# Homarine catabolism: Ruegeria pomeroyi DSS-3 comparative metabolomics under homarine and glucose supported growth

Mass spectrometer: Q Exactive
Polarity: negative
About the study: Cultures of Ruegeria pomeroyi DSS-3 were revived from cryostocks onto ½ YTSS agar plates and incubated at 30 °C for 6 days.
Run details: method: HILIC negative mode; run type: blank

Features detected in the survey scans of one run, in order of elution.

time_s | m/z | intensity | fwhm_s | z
6 | 101.060 | 3.4e5 | 6 | -
6 | 129.055 | 3.4e5 | 4 | -
6 | 85.028 | 3.2e5 | 15 | -
6 | 96.056 | 3.1e5 | 6 | -
6 | 89.023 | 2.8e5 | 6 | -
6 | 121.028 | 2.5e5 | 8 | -
6 | 157.051 | 2.5e5 | 5 | -
6 | 99.008 | 2.1e5 | 5 | -
6 | 113.023 | 1.9e5 | 4 | -
6 | 123.008 | 1.6e5 | 4 | -
6 | 138.019 | 1.6e5 | 6 | -
6 | 127.039 | 1.5e5 | 6 | -
6 | 198.023 | 1.0e5 | 5 | -
6 | 111.044 | 8.4e4 | 9 | -
6 | 146.024 | 7.6e4 | 4 | -
8 | 271.228 | 1.1e5 | 7 | -
8 | 63.991 | 1.1e5 | 7 | -
9 | 269.249 | 3.0e5 | 7 | 1
9 | 367.358 | 2.8e5 | 3 | -
9 | 339.327 | 1.9e5 | 4 | -
9 | 92.049 | 1.7e5 | 22 | -
9 | 311.169 | 1.5e5 | 5 | -
9 | 297.280 | 1.1e5 | 4 | -
9 | 241.217 | 9.8e4 | 9 | -
9 | 138.910 | 8.2e4 | 10 | -
10 | 227.201 | 1.4e5 | 13 | -
10 | 61.998 | 9.9e4 | 148 | -
10 | 195.905 | 9.6e4 | 14 | -
10 | 157.011 | 7.2e4 | 11 | -
10 | 339.200 | 6.5e4 | 16 | -
10 | 328.017 | 6.2e4 | 4 | -
10 | 123.067 | 6.1e4 | 8 | -
10 | 102.055 | 1.4e5 | 53 | -
10 | 473.282 | 1.3e5 | 37 | -
12 | 186.078 | 1.2e5 | 10 | -
12 | 123.855 | 3.4e4 | 13 | -
14 | 171.067 | 1.6e5 | 10 | -
14 | 134.071 | 1.1e5 | 5 | -
14 | 172.062 | 5.2e4 | 5 | -
14 | 95.975 | 4.8e4 | 54 | -
15 | 61.036 | 8.3e4 | 30 | -
15 | 162.078 | 4.0e4 | 18 | -
17 | 250.145 | 6.4e4 | 60 | -
17 | 61.014 | 5.1e4 | 18 | -
17 | 227.057 | 3.8e4 | 10 | -
17 | 148.112 | 3.7e4 | 9 | -
17 | 96.984 | 3.4e4 | 13 | -
23 | 117.091 | 9.1e4 | 74 | -
24 | 149.046 | 5.0e4 | 14 | -
24 | 110.043 | 3.7e4 | 22 | -
24 | 265.157 | 3.3e4 | 9 | -
25 | 61.002 | 1.3e5 | 6 | -
25 | 61.016 | 1.0e5 | 9 | -
26 | 162.959 | 5.4e4 | 35 | -
26 | 94.029 | 4.4e4 | 24 | -
26 | 133.040 | 4.1e4 | 20 | -
26 | 157.086 | 3.9e4 | 12 | -
26 | 283.630 | 3.3e4 | 40 | -
28 | 159.067 | 1.1e5 | 11 | -
28 | 174.067 | 3.9e4 | 13 | -
29 | 206.163 | 4.2e4 | 38 | -
29 | 126.030 | 3.4e4 | 20 | -
30 | 100.984 | 8.6e4 | 37 | -
30 | 61.027 | 4.8e4 | 18 | -
30 | 61.026 | 4.3e4 | 35 | -
33 | 174.078 | 3.7e4 | 9 | -
35 | 61.017 | 9.1e4 | 9 | -
36 | 146.024 | 4.0e4 | 78 | -
37 | 146.965 | 8.6e4 | 58 | -
37 | 138.910 | 4.0e4 | 20 | -
38 | 204.913 | 4.2e4 | 20 | -
38 | 337.331 | 3.4e4 | 27 | -
39 | 119.060 | 5.3e4 | 18 | -
39 | 89.013 | 4.2e4 | 16 | -
40 | 248.080 | 4.6e4 | 18 | -
40 | 188.939 | 4.6e4 | 48 | -
40 | 149.046 | 3.5e4 | 4 | -
41 | 123.901 | 6.1e4 | 24 | -
43 | 143.070 | 3.4e4 | 13 | -
44 | 67.029 | 5.5e4 | 10 | -
44 | 226.994 | 4.7e4 | 7 | -
45 | 98.035 | 4.3e4 | 45 | -
46 | 294.179 | 4.0e4 | 18 | -
46 | 170.996 | 3.3e4 | 16 | -
47 | 214.081 | 1.2e5 | 11 | -
48 | 134.035 | 1.7e5 | 17 | -
48 | 133.051 | 1.5e5 | 19 | -
48 | 135.067 | 6.4e4 | 17 | -
48 | 146.035 | 5.4e4 | 22 | -
48 | 119.024 | 4.2e4 | 19 | -
50 | 474.286 | 5.0e4 | 32 | -
50 | 78.918 | 4.1e4 | 7 | -
54 | 194.939 | 4.8e4 | 16 | -
54 | 165.077 | 4.0e4 | 20 | -
54 | 226.981 | 3.9e4 | 6 | -
55 | 214.081 | 1.3e5 | 9 | -
55 | 157.086 | 4.0e4 | 8 | -
56 | 129.055 | 3.8e4 | 30 | -
57 | 122.966 | 5.6e4 | 25 | -
57 | 337.331 | 3.8e4 | 17 | -
57 | 236.124 | 3.6e4 | 20 | -
57 | 118.004 | 3.4e4 | 8 | -
58 | 76.987 | 7.5e4 | 32 | -
58 | 84.019 | 4.7e4 | 26 | -
58 | 170.996 | 3.5e4 | 24 | -
58 | 115.006 | 3.4e4 | 20 | -
59 | 66.009 | 1.1e5 | 15 | -
59 | 122.035 | 9.8e4 | 10 | -
59 | 161.082 | 5.2e4 | 19 | -
60 | 95.024 | 1.1e5 | 6 | -
60 | 108.038 | 3.4e4 | 19 | -
61 | 61.001 | 1.5e5 | 9 | -
61 | 138.030 | 4.7e4 | 49 | -
61 | 152.046 | 4.6e4 | 33 | -
63 | 206.046 | 5.1e4 | 46 | -
64 | 123.901 | 3.9e4 | 23 | -
66 | 123.055 | 1.7e5 | 11 | -
66 | 159.067 | 1.6e5 | 10 | -
66 | 133.040 | 5.7e4 | 10 | -
66 | 187.062 | 5.3e4 | 14 | -
66 | 174.078 | 4.6e4 | 18 | -
66 | 139.050 | 4.2e4 | 8 | -
66 | 135.030 | 4.0e4 | 13 | -
66 | 116.034 | 3.8e4 | 35 | -
66 | 154.946 | 7.4e4 | 35 | -
67 | 162.066 | 1.2e5 | 10 | -
67 | 146.071 | 8.4e4 | 8 | -
67 | 67.029 | 8.0e4 | 21 | -
67 | 202.073 | 6.1e4 | 12 | -
67 | 89.013 | 5.0e4 | 14 | -
67 | 133.059 | 4.1e4 | 22 | -
67 | 185.082 | 3.9e4 | 11 | -
67 | 61.027 | 3.7e4 | 22 | -
67 | 173.046 | 3.5e4 | 50 | -
68 | 257.239 | 4.0e4 | 36 | -
69 | 110.024 | 3.4e4 | 9 | -
70 | 146.035 | 6.5e4 | 8 | -
70 | 160.051 | 5.3e4 | 13 | -
70 | 129.029 | 4.7e4 | 46 | -
70 | 123.019 | 4.6e4 | 35 | -
70 | 110.043 | 4.3e4 | 9 | -
70 | 84.027 | 4.1e4 | 20 | -
70 | 216.089 | 4.1e4 | 9 | -
71 | 529.052 | 3.6e4 | 12 | -
73 | 61.017 | 1.1e5 | 4 | -
73 | 859.381 | 7.6e4 | 10 | 1
74 | 481.035 | 1.3e5 | 11 | -
74 | 479.070 | 1.0e5 | 11 | -
74 | 265.157 | 5.0e4 | 20 | -
74 | 545.047 | 4.7e4 | 10 | -
74 | 443.089 | 3.5e4 | 12 | -
75 | 597.422 | 6.4e4 | 11 | -
75 | 165.040 | 5.7e4 | 13 | -
75 | 655.464 | 4.7e4 | 8 | -
75 | 713.506 | 4.0e4 | 7 | -
75 | 123.900 | 3.5e4 | 9 | -
76 | 465.040 | 1.2e5 | 12 | -
76 | 445.034 | 6.0e4 | 11 | -
77 | 98.948 | 3.3e5 | 9 | -
77 | 429.073 | 1.3e5 | 14 | -
77 | 415.057 | 9.9e4 | 12 | -
77 | 539.380 | 7.4e4 | 15 | -
77 | 639.251 | 5.7e4 | 15 | -
77 | 339.200 | 4.4e4 | 32 | -
77 | 439.213 | 3.7e4 | 9 | -
78 | 611.255 | 2.7e5 | 14 | 1
78 | 401.027 | 1.9e5 | 11 | -
78 | 99.019 | 1.4e5 | 24 | -
78 | 265.148 | 8.9e4 | 12 | -
78 | 381.021 | 7.0e4 | 6 | -
78 | 683.277 | 4.9e4 | 14 | -
78 | 123.901 | 4.5e4 | 10 | -
78 | 445.068 | 4.4e4 | 10 | -
79 | 365.060 | 2.4e5 | 10 | -
79 | 315.064 | 2.2e5 | 8 | 1
79 | 337.015 | 1.3e5 | 9 | -
79 | 297.153 | 6.6e4 | 16 | -
79 | 239.059 | 3.8e4 | 12 | -
80 | 417.022 | 2.2e5 | 10 | -
80 | 481.338 | 8.6e4 | 22 | -
80 | 379.076 | 7.6e4 | 10 | -
80 | 609.304 | 4.4e4 | 11 | -
80 | 349.202 | 3.9e4 | 17 | -
80 | 226.955 | 3.5e4 | 6 | -
81 | 287.032 | 1.7e5 | 7 | -
81 | 381.055 | 4.8e4 | 10 | -
81 | 421.280 | 5.2e4 | 17 | -
81 | 539.234 | 5.1e4 | 11 | -
81 | 329.176 | 3.5e4 | 20 | -
82 | 353.010 | 2.0e5 | 9 | -
82 | 168.989 | 1.6e5 | 7 | -
82 | 171.067 | 1.6e5 | 28 | -
82 | 131.035 | 1.6e5 | 22 | -
82 | 157.051 | 1.1e5 | 6 | -
82 | 212.979 | 7.8e4 | 7 | -
82 | 224.056 | 7.5e4 | 9 | -
82 | 172.062 | 6.3e4 | 9 | -
82 | 61.004 | 5.8e4 | 31 | -
82 | 197.154 | 3.4e4 | 13 | -
83 | 293.176 | 2.3e5 | 20 | 1
83 | 148.051 | 2.0e5 | 5 | -
83 | 237.035 | 1.8e5 | 7 | -
83 | 241.072 | 1.7e5 | 11 | 2
83 | 391.125 | 1.1e5 | 7 | -
83 | 173.082 | 8.6e4 | 5 | -
83 | 241.144 | 7.9e4 | 9 | -
83 | 119.060 | 6.1e4 | 11 | -
83 | 114.935 | 4.9e4 | 34 | -
83 | 187.062 | 3.9e4 | 7 | -
83 | 347.150 | 3.8e4 | 10 | -
83 | 331.058 | 3.6e4 | 10 | -
83 | 191.093 | 3.4e4 | 6 | -
84 | 273.003 | 7.5e4 | 9 | -
84 | 249.078 | 6.2e4 | 5 | -
84 | 251.051 | 4.7e4 | 8 | -
84 | 193.107 | 4.3e4 | 35 | -
84 | 329.128 | 3.6e4 | 7 | -
84 | 317.176 | 3.6e4 | 13 | -
84 | 285.207 | 3.4e4 | 8 | -
85 | 401.088 | 1.5e5 | 12 | -
85 | 331.191 | 5.4e4 | 12 | -
85 | 313.181 | 5.2e4 | 14 | -
85 | 333.171 | 4.4e4 | 12 | -
85 | 363.181 | 3.8e4 | 12 | -
85 | 407.156 | 3.6e4 | 10 | -
86 | 248.581 | 1.1e5 | 17 | -
86 | 71.013 | 1.0e5 | 24 | -
86 | 227.165 | 5.7e4 | 9 | -
86 | 234.064 | 4.7e4 | 17 | -
87 | 319.103 | 1.7e5 | 7 | -
87 | 317.043 | 5.1e4 | 11 | -
87 | 207.066 | 4.7e4 | 10 | -
87 | 331.155 | 4.1e4 | 18 | -
87 | 206.163 | 3.6e4 | 40 | -
87 | 129.029 | 3.6e4 | 16 | -
87 | 112.050 | 3.5e4 | 9 | -
87 | 84.027 | 3.5e4 | 7 | -
88 | 162.981 | 6.4e4 | 9 | -
88 | 187.133 | 5.5e4 | 15 | -
88 | 203.013 | 4.5e4 | 7 | -
88 | 345.171 | 4.4e4 | 17 | -
88 | 247.119 | 4.4e4 | 6 | -
88 | 126.030 | 4.1e4 | 13 | -
88 | 335.150 | 3.7e4 | 8 | -
88 | 329.139 | 3.6e4 | 17 | -
89 | 423.296 | 8.7e4 | 25 | -
89 | 213.149 | 6.4e4 | 10 | -
89 | 253.144 | 6.2e4 | 9 | -
89 | 347.186 | 4.8e4 | 15 | -
89 | 179.071 | 4.3e4 | 7 | -
89 | 118.991 | 3.8e4 | 7 | -
89 | 335.187 | 3.7e4 | 9 | -
89 | 274.048 | 3.6e4 | 10 | -
90 | 157.123 | 3.5e5 | 12 | 1
90 | 171.138 | 1.1e5 | 16 | -
90 | 225.113 | 4.9e4 | 11 | -
90 | 343.155 | 3.6e4 | 18 | -
91 | 173.117 | 1.2e5 | 10 | -
91 | 313.145 | 6.1e4 | 19 | -
91 | 513.218 | 5.2e4 | 12 | -
91 | 313.238 | 4.3e4 | 13 | -
92 | 199.133 | 3.3e5 | 11 | -
93 | 157.051 | 1.2e5 | 4 | -
93 | 221.081 | 5.0e4 | 13 | -
93 | 61.016 | 5.0e4 | 5 | -
93 | 211.133 | 4.4e4 | 8 | -
93 | 226.181 | 3.5e4 | 4 | -
94 | 173.005 | 5.2e4 | 9 | -
94 | 363.239 | 3.9e4 | 18 | -
94 | 123.901 | 3.9e4 | 19 | -
94 | 305.139 | 3.9e4 | 8 | -
94 | 106.963 | 3.7e4 | 5 | -
94 | 277.144 | 3.6e4 | 20 | -
94 | 365.254 | 9.9e4 | 21 | -
94 | 177.091 | 6.9e4 | 6 | -
94 | 271.086 | 4.7e4 | 5 | -
95 | 227.092 | 2.2e5 | 12 | -
96 | 319.140 | 2.3e5 | 7 | 1
96 | 179.034 | 1.0e5 | 9 | -
96 | 307.213 | 6.4e4 | 10 | -
96 | 227.128 | 4.5e4 | 9 | -
96 | 315.124 | 3.4e4 | 7 | -
97 | 288.998 | 1.7e5 | 12 | -
97 | 165.040 | 6.2e4 | 14 | -
97 | 221.118 | 5.9e4 | 9 | -
97 | 312.146 | 5.6e4 | 22 | -
97 | 159.102 | 5.6e4 | 14 | -
97 | 173.022 | 5.0e4 | 7 | -
97 | 118.926 | 3.8e4 | 43 | -
98 | 185.118 | 1.2e5 | 10 | -
98 | 141.001 | 9.2e4 | 103 | -
98 | 61.036 | 7.9e4 | 15 | -
98 | 187.097 | 4.7e4 | 6 | -
98 | 239.092 | 4.6e4 | 10 | -
98 | 212.877 | 3.9e4 | 17 | -
98 | 193.050 | 3.9e4 | 14 | -
98 | 215.165 | 3.8e4 | 13 | -
99 | 103.039 | 2.8e5 | 6 | -
99 | 61.016 | 5.7e4 | 6 | -
99 | 283.637 | 5.1e4 | 155 | -
99 | 157.011 | 5.0e4 | 25 | -
99 | 61.026 | 4.7e4 | 24 | -
99 | 148.112 | 4.1e4 | 6 | -
100 | 93.008 | 1.1e5 | 12 | -
100 | 76.987 | 1.0e5 | 15 | -
100 | 197.081 | 7.8e4 | 17 | -
101 | 275.114 | 8.5e4 | 12 | -
101 | 80.011 | 7.9e4 | 30 | -
102 | 112.998 | 1.0e5 | 81 | -
102 | 159.007 | 7.4e4 | 9 | -
102 | 113.076 | 6.4e4 | 8 | -
102 | 165.077 | 6.2e4 | 10 | -
102 | 201.149 | 5.7e4 | 6 | -
102 | 169.086 | 3.8e4 | 7 | -
102 | 283.630 | 3.4e4 | 70 | -
104 | 165.019 | 6.2e4 | 9 | -
104 | 206.046 | 4.6e4 | 25 | -
104 | 61.026 | 4.3e4 | 24 | -
104 | 339.200 | 3.7e4 | 7 | -
104 | 211.277 | 3.6e4 | 24 | -
105 | 333.119 | 2.5e5 | 9 | -
105 | 273.098 | 6.1e4 | 13 | -
105 | 225.076 | 4.7e4 | 11 | -
105 | 474.286 | 4.2e4 | 6 | -
105 | 173.118 | 3.6e4 | 6 | -
105 | 147.067 | 1.1e5 | 20 | -
105 | 172.062 | 7.4e4 | 18 | -
105 | 173.046 | 4.3e4 | 21 | -
105 | 188.092 | 4.3e4 | 27 | -
105 | 174.078 | 3.6e4 | 8 | -
107 | 66.009 | 3.3e5 | 5 | -
107 | 68.013 | 3.0e5 | 11 | -
107 | 136.051 | 2.9e5 | 7 | -
107 | 120.056 | 2.3e5 | 28 | -
107 | 122.035 | 2.3e5 | 6 | -
107 | 163.062 | 2.3e5 | 11 | -
107 | 124.051 | 2.1e5 | 10 | -
107 | 95.024 | 2.1e5 | 6 | -
107 | 148.051 | 2.1e5 | 8 | -
107 | 135.067 | 1.5e5 | 6 | -
107 | 97.040 | 1.5e5 | 8 | -
107 | 108.019 | 1.4e5 | 7 | -
107 | 149.046 | 1.3e5 | 5 | -
107 | 137.035 | 1.0e5 | 10 | -
107 | 161.046 | 8.1e4 | 8 | -
107 | 152.046 | 8.1e4 | 7 | -
107 | 98.035 | 8.1e4 | 15 | -
107 | 140.045 | 7.8e4 | 8 | -
107 | 162.078 | 6.7e4 | 16 | -
107 | 94.029 | 6.6e4 | 5 | -
107 | 150.030 | 6.2e4 | 11 | -
107 | 139.050 | 6.2e4 | 8 | -
107 | 145.086 | 6.1e4 | 7 | -
107 | 72.992 | 6.1e4 | 47 | -
107 | 190.073 | 5.2e4 | 20 | -
107 | 110.043 | 4.9e4 | 8 | -
107 | 87.019 | 4.6e4 | 7 | -
107 | 146.035 | 4.5e4 | 25 | -
107 | 160.051 | 4.5e4 | 20 | -
107 | 164.082 | 4.2e4 | 16 | -
107 | 116.034 | 4.0e4 | 14 | -
107 | 100.003 | 3.5e4 | 16 | -
107 | 134.071 | 8.5e4 | 17 | -
107 | 226.181 | 4.3e4 | 10 | -
107 | 172.105 | 4.1e4 | 9 | -
107 | 80.965 | 4.0e4 | 26 | -
108 | 207.012 | 1.9e5 | 8 | -
108 | 93.033 | 1.8e5 | 173 | -
108 | 61.016 | 9.3e4 | 6 | -
108 | 152.034 | 5.1e4 | 8 | -
108 | 226.932 | 4.5e4 | 12 | -
108 | 206.163 | 4.0e4 | 10 | -
109 | 107.043 | 2.5e5 | 12 | -
109 | 117.928 | 1.0e5 | 147 | -
109 | 148.025 | 5.9e4 | 11 | -
109 | 61.026 | 5.3e4 | 58 | -
109 | 84.027 | 5.1e4 | 9 | -
109 | 202.073 | 4.7e4 | 16 | -
109 | 135.970 | 4.5e4 | 71 | -
109 | 381.089 | 4.4e4 | 7 | -
110 | 159.084 | 3.1e5 | 11 | -
110 | 225.007 | 4.6e4 | 26 | -
110 | 127.039 | 3.6e4 | 7 | -
110 | 218.996 | 3.5e4 | 8 | -
111 | 228.160 | 1.7e5 | 8 | -
111 | 255.087 | 9.4e4 | 9 | -
111 | 68.995 | 9.1e4 | 10 | -
111 | 169.013 | 6.1e4 | 16 | -
111 | 152.017 | 5.9e4 | 7 | -
112 | 187.133 | 9.4e4 | 8 | -
112 | 199.061 | 5.0e4 | 11 | -
113 | 296.142 | 8.1e4 | 15 | -
113 | 61.014 | 7.2e4 | 34 | -
113 | 375.129 | 5.5e4 | 8 | -
113 | 155.070 | 4.7e4 | 8 | -
113 | 300.170 | 4.2e4 | 9 | -
114 | 116.906 | 1.3e5 | 7 | -
114 | 196.010 | 7.7e4 | 7 | -
115 | 118.903 | 1.1e5 | 7 | -
115 | 211.097 | 8.0e4 | 7 | -
